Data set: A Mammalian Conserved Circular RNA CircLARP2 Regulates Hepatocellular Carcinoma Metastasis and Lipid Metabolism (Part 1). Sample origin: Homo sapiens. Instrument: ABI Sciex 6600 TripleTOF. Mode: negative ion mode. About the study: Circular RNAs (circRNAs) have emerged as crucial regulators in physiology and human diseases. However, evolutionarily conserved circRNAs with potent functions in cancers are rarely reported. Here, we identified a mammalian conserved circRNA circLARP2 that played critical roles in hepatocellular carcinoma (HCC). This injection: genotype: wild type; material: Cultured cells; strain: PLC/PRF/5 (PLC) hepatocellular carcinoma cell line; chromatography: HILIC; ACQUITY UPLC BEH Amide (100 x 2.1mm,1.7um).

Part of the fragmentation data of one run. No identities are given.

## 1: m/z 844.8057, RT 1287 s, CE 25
        ProductMz RelativeIntensity
          102.957                28
          112.039                20
          112.985               100
          129.975                24
          174.956                26
          206.835                24
          215.959                19
          242.945                36
          284.934                63
          300.906                40
          352.922                62
          368.890                42
          391.732                24
          436.894                23
          598.481                24

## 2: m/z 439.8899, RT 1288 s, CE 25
        ProductMz RelativeIntensity
          103.919                 7
          112.985                21
          185.178                 5
          185.853                 6
          235.927               100
          399.691                 6

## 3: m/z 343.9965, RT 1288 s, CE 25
        ProductMz RelativeIntensity
           96.997                 4
          103.919                13
          104.927                 7
          158.962                 5
          227.985                 9
          256.016                28
          300.006                76
          308.329                 5
          343.996               100

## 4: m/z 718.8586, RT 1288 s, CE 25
        ProductMz RelativeIntensity
           81.970                 5
          102.956                 5
          112.985                32
          158.976                 5
          174.956                54
          216.106                 6
          226.966                 7
          229.754                 5
          242.944               100
          310.933                46
          378.920                21
          540.302                 5

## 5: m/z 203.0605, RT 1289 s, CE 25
        ProductMz RelativeIntensity
          114.938                 5
          115.920                 2
          116.928                 2
          116.939                 2
          118.966                 9
          146.960                 2
          156.999                 4
          158.998                 4
          160.892                 5
          161.013               100
          175.065                 2
          201.044                 3
          203.061                27

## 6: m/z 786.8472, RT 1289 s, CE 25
        ProductMz RelativeIntensity
          112.985                48
          129.975                10
          159.877                 8
          174.956                54
          214.066                29
          242.943               100
          294.954                 9
          300.171                 9
          304.919                10
          310.932                66
          378.870                 9
          378.920                39
          446.850                22

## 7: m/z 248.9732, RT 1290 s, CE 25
        ProductMz RelativeIntensity
          112.985               100
          180.912                 8
          180.973                 2
          248.974                38

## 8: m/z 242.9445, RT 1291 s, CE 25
        ProductMz RelativeIntensity
          146.961                28
          174.956               100
          189.007                 1

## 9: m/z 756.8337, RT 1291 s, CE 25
        ProductMz RelativeIntensity
          102.956                15
          112.985               100
          248.960                33
          280.920                36
          316.950                19
          348.910                30
          374.848                13
          416.896                48
          484.882                16

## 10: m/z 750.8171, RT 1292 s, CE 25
        ProductMz RelativeIntensity
          102.956                28
          112.985               100
          129.976                25
          136.079                19
          146.029                23
          174.956                27
          242.942                29
          248.962                26
          274.904                27
          310.932                22
          326.918                32
          342.892                61
          410.883                63
          437.208                26
          478.872                22
          480.194                23

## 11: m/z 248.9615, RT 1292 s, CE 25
        ProductMz RelativeIntensity
          112.985               100
          180.912                12
          180.973                 2
          198.923                 1

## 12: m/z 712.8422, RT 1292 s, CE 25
        ProductMz RelativeIntensity
           92.018                 6
          102.956                 8
          106.943                 6
          112.985                34
          174.956                21
          180.973                 9
          187.938                 7
          242.944                 8
          288.937                 8
          304.915               100
          372.903                15

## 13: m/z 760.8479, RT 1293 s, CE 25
        ProductMz RelativeIntensity
          112.985                66
          129.976                14
          172.105                12
          216.945                34
          284.932                88
          301.908                25
          352.920               100
          397.795                13
          420.908                32

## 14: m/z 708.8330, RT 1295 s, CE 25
        ProductMz RelativeIntensity
          102.956                38
          112.985               100
          174.956                40
          217.931                30
          242.943                51
          284.933                91
          352.922                56
          368.898                81
          436.888                40
          528.148                27

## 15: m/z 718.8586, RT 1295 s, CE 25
        ProductMz RelativeIntensity
          102.956                10
          112.985                45
          174.956                72
          242.944               100
          248.959                 9
          310.871                10
          310.933                51
          378.867                18
          378.921                35
          446.850                27
          514.835                12

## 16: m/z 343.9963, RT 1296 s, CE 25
        ProductMz RelativeIntensity
          103.919                10
          214.082                18
          227.984                 8
          256.016                19
          300.006                80
          301.941                 8
          343.997               100

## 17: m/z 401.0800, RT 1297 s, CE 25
        ProductMz RelativeIntensity
          112.985               100
          129.976                 4
          138.157                 4
          180.973                13
          248.901                20
          248.961                 5
          264.875                10
          264.940                13
          301.948                 7
          307.025                 6
          313.101                15
          317.064                 4
          331.109                34
          333.004                11
          357.089                23

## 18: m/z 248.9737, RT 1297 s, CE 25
        ProductMz RelativeIntensity
          112.985               100
          180.912                31
          180.972                 2
          198.923                 3
          248.974                76

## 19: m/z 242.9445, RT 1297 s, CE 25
        ProductMz RelativeIntensity
          146.961                28
          148.956                 1
          174.956               100
          189.008                 2

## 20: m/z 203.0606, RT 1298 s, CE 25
        ProductMz RelativeIntensity
           99.926                 1
          114.938                 4
          115.920                 3
          118.966                 9
          134.977                 2
          146.961                 3
          156.999                 8
          158.997                 5
          160.893                 3
          161.013               100
          161.085                 1
          174.844                 1
          175.066                 2
          201.045                 3
          203.060                28

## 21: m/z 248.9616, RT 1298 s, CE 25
        ProductMz RelativeIntensity
          112.985               100
          152.917                 1
          180.912                35
          180.971                 2
          198.923                 2
          220.905                 1

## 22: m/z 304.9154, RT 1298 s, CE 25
        ProductMz RelativeIntensity
          146.961                16
          174.956               100
          276.920                 1
          304.916                 4

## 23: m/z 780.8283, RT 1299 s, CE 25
        ProductMz RelativeIntensity
          112.985                56
          172.002                17
          181.097                16
          209.233                18
          217.936                22
          242.944                19
          255.973                18
          304.915               100
          372.909                41
          440.892                24
          507.548                18
          662.349                19

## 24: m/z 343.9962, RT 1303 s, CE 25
        ProductMz RelativeIntensity
           94.080                10
          103.920                12
          256.016                22
          300.006                81
          343.996               100

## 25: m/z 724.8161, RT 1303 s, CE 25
        ProductMz RelativeIntensity
          102.956                19
          112.985               100
          174.956                16
          248.961                36
          294.985                17
          301.907                18
          314.676                15
          316.889                64
          345.804                14
          384.875                78
          452.800                17
          452.866                45
          713.861                18

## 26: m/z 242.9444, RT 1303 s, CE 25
        ProductMz RelativeIntensity
          146.961                25
          148.957                 1
          174.956               100
          189.008                 1

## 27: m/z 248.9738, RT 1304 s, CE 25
        ProductMz RelativeIntensity
          112.985               100
          152.918                 2
          180.912                58
          180.973                 3
          198.923                 5
          220.906                 2
          248.974                87

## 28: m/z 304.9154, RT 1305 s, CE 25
        ProductMz RelativeIntensity
          146.961                18
          174.956               100
          248.925                 1
          276.921                 2
          304.915                 3

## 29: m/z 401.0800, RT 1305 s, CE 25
        ProductMz RelativeIntensity
          112.985               100
          113.093                 7
          170.144                 8
          174.956                10
          180.974                20
          194.161                 8
          248.902                61
          248.960                 9
          264.876                 9
          264.939                27
          307.023                20
          313.100                25
          331.112                65
          333.005                19
          357.089                51

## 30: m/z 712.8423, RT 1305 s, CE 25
        ProductMz RelativeIntensity
           80.920                 8
          112.985                36
          174.956                24
          216.819                14
          256.008                 9
          288.938                15
          298.039                12
          304.916               100
          372.906                26
          440.825                14
          456.268                10
          462.568                11
          508.819                13
          547.787                 9
          657.085                 9

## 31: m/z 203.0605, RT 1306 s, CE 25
        ProductMz RelativeIntensity
           99.925                 1
          114.938                 5
          115.920                 2
          118.966                10
          128.018                 1
          146.962                 3
          156.999                 8
          158.998                 4
          160.893                 1
          161.013               100
          175.065                 2
          201.045                 3
          203.060                26

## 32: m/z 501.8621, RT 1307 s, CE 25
        ProductMz RelativeIntensity
           86.732                12
           92.213                12
          113.930                15
          152.037                12
          174.956               100

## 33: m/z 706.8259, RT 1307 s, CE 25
        ProductMz RelativeIntensity
           89.932                18
          112.985                84
          174.957                36
          217.244                25
          304.914               100
          434.871                86
          510.444                18

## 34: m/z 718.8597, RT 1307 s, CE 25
        ProductMz RelativeIntensity
           83.067                17
          102.957                19
          112.985                62
          174.956                41
          213.993                64
          242.134                16
          242.945               100
          304.917                22
          310.871                31
          310.933                49
          335.386                20
          378.861                78
          378.918                33
          446.849                61

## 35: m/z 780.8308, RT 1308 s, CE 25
        ProductMz RelativeIntensity
          102.956                16
          112.985                56
          141.144                13
          174.955                13
          301.953                24
          304.915               100
          365.228                19
          372.904                22
          384.335                14
          440.830                23

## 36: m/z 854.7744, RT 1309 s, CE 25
        ProductMz RelativeIntensity
          112.985                74
          214.923               100
          446.847                75
          514.839                59

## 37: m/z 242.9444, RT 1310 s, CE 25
        ProductMz RelativeIntensity
          146.961                26
          148.956                 1
          174.956               100
          189.008                 1

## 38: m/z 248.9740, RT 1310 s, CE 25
        ProductMz RelativeIntensity
          112.985               100
          152.917                 3
          180.912                86
          180.973                 3
          198.923                 7
          220.905                 2
          248.974                97

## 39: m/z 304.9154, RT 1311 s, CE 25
        ProductMz RelativeIntensity
          146.961                17
          174.956               100
          248.923                 1
          276.921                 1
          304.915                 3

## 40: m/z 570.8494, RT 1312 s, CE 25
        ProductMz RelativeIntensity
          112.985                 9
          118.129                 8
          174.956                44
          304.916               100
          366.904                 9
          425.039                10
          434.875                42
          460.511                 8
